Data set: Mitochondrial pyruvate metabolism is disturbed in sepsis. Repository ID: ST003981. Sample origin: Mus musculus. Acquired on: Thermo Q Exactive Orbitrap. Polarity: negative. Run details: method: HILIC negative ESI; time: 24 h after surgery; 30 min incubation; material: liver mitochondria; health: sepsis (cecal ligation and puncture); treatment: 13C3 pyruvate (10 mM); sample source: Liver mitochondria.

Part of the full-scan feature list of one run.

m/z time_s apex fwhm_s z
209.064 114 3.0e6 43 -
113.024 114 2.4e6 84 -
119.035 114 2.3e6 106 -
130.944 114 1.7e6 9 -
99.009 114 1.6e6 131 -
209.061 114 1.2e6 47 -
432.116 114 5.8e5 14 -
400.090 114 3.3e6 11 1
94.030 114 1.4e6 14 -
116.071 114 1.4e6 16 -
414.105 114 8.5e5 10 -
159.030 115 2.4e6 83 -
79.957 116 3.8e6 9 -
221.957 116 5.6e5 2 -
632.183 116 1.1e6 18 -
781.232 116 8.9e5 10 1
208.072 116 7.5e5 13 -
607.097 117 1.2e6 17 -
147.030 117 6.8e5 20 -
236.970 117 4.6e6 5 -
483.132 118 2.4e6 17 1
208.059 118 2.0e6 9 -
606.100 118 8.2e5 21 -
401.117 118 5.8e5 7 -
398.025 118 5.3e5 17 -
234.975 118 1.3e7 5 -
458.046 118 2.9e6 16 1
457.048 118 1.6e6 16 -
143.035 118 1.5e6 156 -
89.024 118 1.4e6 5 -
517.070 118 8.9e5 13 1
71.014 118 5.1e5 4 -
161.045 120 5.8e6 50 -
291.987 120 7.0e5 50 -
236.970 121 5.3e6 3 -
234.975 121 1.5e7 3 -
370.921 122 6.2e5 47 -
221.957 122 1.1e6 7 -
411.933 124 6.5e5 44 -
236.970 125 6.1e6 4 -
147.030 125 5.3e5 6 -
369.923 126 5.2e5 48 -
211.063 127 1.0e6 29 -
114.056 128 2.1e6 79 -
79.956 128 5.1e5 7 -
203.103 128 5.1e5 33 -
147.030 128 5.1e5 4 -
534.074 130 5.1e5 32 1
385.022 130 3.4e6 51 -
417.135 131 9.5e6 40 1
79.957 131 3.5e6 9 -
236.970 132 6.5e6 9 -
439.117 132 1.8e6 50 -
578.278 132 6.5e5 43 -
384.024 132 2.7e6 56 -
208.059 135 2.5e6 9 -
148.044 135 1.4e6 29 -
386.020 136 1.1e6 62 -
238.968 136 1.1e6 152 -
236.970 136 7.2e6 3 -
94.030 136 1.4e6 165 -
232.974 136 6.5e5 77 -
71.014 136 5.4e5 474 -
249.977 138 1.3e6 72 -
79.957 140 2.9e6 9 -
236.970 144 7.0e6 5 -
207.967 145 4.9e5 62 -
158.939 146 1.4e6 108 -
177.968 146 1.2e6 164 -
130.087 147 8.1e6 5 -
130.087 149 1.1e7 2 -
212.074 151 1.5e7 31 -
236.970 151 7.3e6 2 1
208.059 157 1.4e6 11 -
135.031 161 5.3e5 30 -
236.970 165 7.2e6 9 -
180.066 165 1.8e6 46 -
187.108 165 5.6e5 110 -
141.017 166 8.1e6 11 -
211.063 166 6.8e5 35 -
212.074 169 1.5e7 19 -
208.059 169 1.3e6 12 -
306.047 170 5.5e5 38 -
116.928 170 6.4e6 86 -
307.045 172 1.2e6 38 1
452.133 176 7.0e6 37 1
341.106 176 3.3e6 39 -
236.970 176 6.8e6 9 -
243.061 176 2.5e6 32 1
212.090 176 7.8e5 37 -
141.017 178 8.0e6 8 -
161.045 178 4.6e6 10 -
130.087 183 1.4e7 3 -
236.970 185 6.6e6 4 -
212.074 188 1.3e7 5 -
141.017 188 8.4e6 7 -
151.026 188 9.6e5 37 -
212.074 190 1.4e7 5 -
161.045 191 4.4e6 5 -
141.017 195 9.1e6 6 -
